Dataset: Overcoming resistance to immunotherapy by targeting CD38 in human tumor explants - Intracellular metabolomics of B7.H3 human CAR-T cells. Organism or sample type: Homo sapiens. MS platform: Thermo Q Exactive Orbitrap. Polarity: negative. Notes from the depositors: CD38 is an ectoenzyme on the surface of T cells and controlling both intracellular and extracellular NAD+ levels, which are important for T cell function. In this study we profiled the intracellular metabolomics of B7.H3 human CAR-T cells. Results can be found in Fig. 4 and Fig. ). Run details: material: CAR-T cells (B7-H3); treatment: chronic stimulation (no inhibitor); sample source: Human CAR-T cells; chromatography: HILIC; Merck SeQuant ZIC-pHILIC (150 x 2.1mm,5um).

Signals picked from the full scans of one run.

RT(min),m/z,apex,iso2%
7.12,344.025,1.8e5,-
7.12,310.056,1.8e5,-
7.12,350.035,1.7e5,-
7.12,438.090,1.6e5,-
7.12,343.028,1.6e5,-
7.12,435.077,1.4e5,-
7.14,155.001,1.3e6,-
7.14,274.056,1.1e6,-
7.14,317.051,1.1e6,29
7.14,329.051,1.0e6,-
7.14,417.067,9.8e5,-
7.14,254.078,7.0e5,-
7.14,465.099,6.9e5,-
7.14,182.093,6.7e5,-
7.14,251.003,6.4e5,-
7.14,377.072,6.3e5,-
7.14,247.045,6.1e5,-
7.14,137.035,6.1e5,-
7.14,88.988,6.0e5,-
7.14,214.035,5.9e5,-
7.14,152.035,5.8e5,-
7.14,171.066,5.8e5,-
7.14,203.019,5.8e5,-
7.14,447.089,5.3e5,-
7.14,140.035,5.1e5,-
7.14,126.019,5.0e5,-
7.14,199.072,3.9e5,-
7.14,387.057,3.9e5,-
7.14,114.019,3.9e5,-
7.14,347.043,3.7e5,-
7.14,303.052,3.7e5,-
7.14,202.072,3.6e5,-
7.14,326.088,3.5e5,-
7.14,177.040,3.5e5,-
7.14,83.014,3.2e5,-
7.14,197.056,3.2e5,-
7.14,256.046,3.1e5,-
7.14,125.035,3.1e5,-
7.14,300.036,2.9e5,-
7.14,207.051,2.8e5,-
7.14,240.051,2.8e5,-
7.14,144.030,2.7e5,-
7.14,311.052,2.7e5,-
7.14,167.046,2.7e5,-
7.14,376.099,2.7e5,-
7.14,347.061,2.6e5,-
7.14,271.046,2.3e5,-
7.14,313.103,2.2e5,-
7.14,137.024,2.2e5,-
7.14,215.056,2.0e5,-
7.14,356.110,2.0e5,-
7.14,266.066,2.0e5,-
7.14,118.051,2.0e5,-
7.14,333.046,2.0e5,-
7.14,172.061,2.0e5,-
7.14,193.035,1.8e5,-
7.14,112.040,1.8e5,-
7.14,74.025,1.7e5,-
7.14,127.076,1.7e5,-
7.14,184.061,1.6e5,-
7.14,230.030,1.6e5,-
7.14,405.067,1.5e5,-
7.16,124.988,1.3e6,-
7.16,155.046,1.2e6,-
7.16,331.067,1.1e6,-
7.16,127.003,1.1e6,-
7.16,199.024,8.4e5,-
7.16,263.040,7.7e5,-
7.16,339.056,7.6e5,-
7.16,198.040,7.5e5,-
7.16,285.025,7.2e5,-
7.16,389.072,5.5e5,-
7.16,211.024,5.1e5,-
7.16,381.030,5.1e5,-
7.16,143.035,5.0e5,-
7.16,211.072,4.7e5,-
7.16,154.998,4.7e5,-
7.16,270.101,4.6e5,-
7.16,213.040,4.2e5,-
7.16,385.088,3.8e5,-
7.16,210.040,3.7e5,-
7.16,140.986,3.6e5,-
7.16,212.056,3.0e5,-
7.16,124.991,2.8e5,-
7.16,351.104,2.4e5,-
7.16,242.066,2.3e5,-
7.16,192.077,2.2e5,-
7.16,254.030,2.2e5,-
7.16,235.045,2.1e5,-
7.16,73.029,2.0e5,-
7.16,250.064,1.9e5,-
7.16,153.030,1.9e5,-
7.16,333.082,1.8e5,-
7.16,342.094,1.8e5,-
7.16,272.041,1.8e5,-
7.16,361.041,1.7e5,-
7.16,154.051,1.7e5,-
7.16,445.061,1.7e5,-
7.16,234.061,1.7e5,-
7.16,124.040,1.6e5,-
7.16,179.046,1.6e5,-
7.16,247.093,1.6e5,-
7.16,423.058,1.6e5,-
7.16,399.057,1.5e5,-
7.16,343.067,1.5e5,-
7.16,136.040,1.5e5,-
7.16,108.045,1.5e5,-
7.17,289.056,7.8e5,-
7.17,293.051,7.2e5,-
7.17,330.063,5.3e5,-
7.17,110.024,4.5e5,-
7.17,231.031,3.3e5,-
7.17,244.046,3.0e5,-
7.17,373.041,2.3e5,-
7.17,227.019,2.0e5,-
7.17,226.035,2.0e5,-
7.17,368.062,1.9e5,-
7.17,467.067,1.8e5,-
7.17,357.046,1.7e5,-
7.17,253.094,1.6e5,-
7.17,339.083,1.4e5,-
7.19,301.067,1.1e6,14
7.19,158.014,8.9e5,-
7.19,154.014,7.7e5,-
7.19,359.062,7.2e5,-
7.19,292.067,4.5e5,-
7.19,223.045,4.3e5,-
7.19,273.025,3.7e5,-
7.19,121.082,3.0e5,-
7.19,124.004,2.6e5,-
7.19,349.041,2.0e5,-
7.19,161.045,1.9e5,-
7.19,178.982,1.8e5,-
7.19,327.019,1.7e5,-
7.19,128.983,1.6e5,-
7.19,238.035,1.5e5,-
7.19,329.067,1.4e5,-
7.21,254.015,1.2e6,-
7.21,205.035,6.6e5,-
7.21,169.062,5.3e5,-
7.21,239.019,3.4e5,-
7.21,216.091,2.7e5,-
7.21,425.083,1.7e5,-
7.21,256.959,1.4e5,-
7.23,182.009,1.2e6,-
7.23,215.067,6.7e5,-
7.23,282.084,4.4e5,-
7.23,176.020,2.3e5,-
7.23,364.052,2.0e5,-
7.23,323.050,1.7e5,-
7.25,217.035,8.3e5,-
7.25,197.045,3.0e5,-
7.25,241.046,2.2e5,-
7.27,245.030,8.7e5,-
7.27,88.004,5.6e5,-
7.27,353.036,2.1e5,-
7.29,319.067,9.9e5,-
7.29,151.026,8.3e5,-
7.29,241.035,3.8e5,-
7.29,439.089,2.6e5,-
7.33,284.041,7.2e5,-
7.33,361.077,4.9e5,-
7.33,203.056,4.3e5,-
7.33,187.097,3.8e5,-
7.33,145.050,3.1e5,-
7.33,391.088,2.7e5,-
7.33,171.041,1.9e5,-
7.33,196.025,1.6e5,-
7.35,126.905,7.6e5,-
7.35,123.902,5.7e5,-
7.35,113.996,5.3e5,-
7.35,162.960,4.2e5,-
7.35,130.998,3.8e5,-
7.35,100.040,3.1e5,-
7.35,107.036,3.0e5,-
7.35,215.837,2.1e5,-
7.35,213.051,2.1e5,-
7.35,318.063,1.6e5,-
7.35,88.040,1.6e5,-
7.35,371.062,1.5e5,-
7.37,85.029,6.2e5,-
7.37,425.057,3.1e5,-
7.37,80.012,2.4e5,-
7.37,104.035,1.6e5,-
7.39,391.032,7.0e5,-
7.39,390.036,2.0e5,-
7.41,371.974,7.6e5,-
7.41,228.931,2.1e5,-
7.41,119.066,2.1e5,-
7.43,100.985,1.0e6,-
7.43,293.996,6.5e5,-
7.43,379.122,3.4e5,-
7.43,349.077,2.7e5,-
7.43,102.056,1.8e5,-
7.43,505.063,1.6e5,-
7.44,447.089,1.1e6,-
7.44,303.035,1.0e6,-
7.44,455.074,5.7e5,-
7.44,277.044,3.9e5,-
7.44,450.947,2.3e5,-
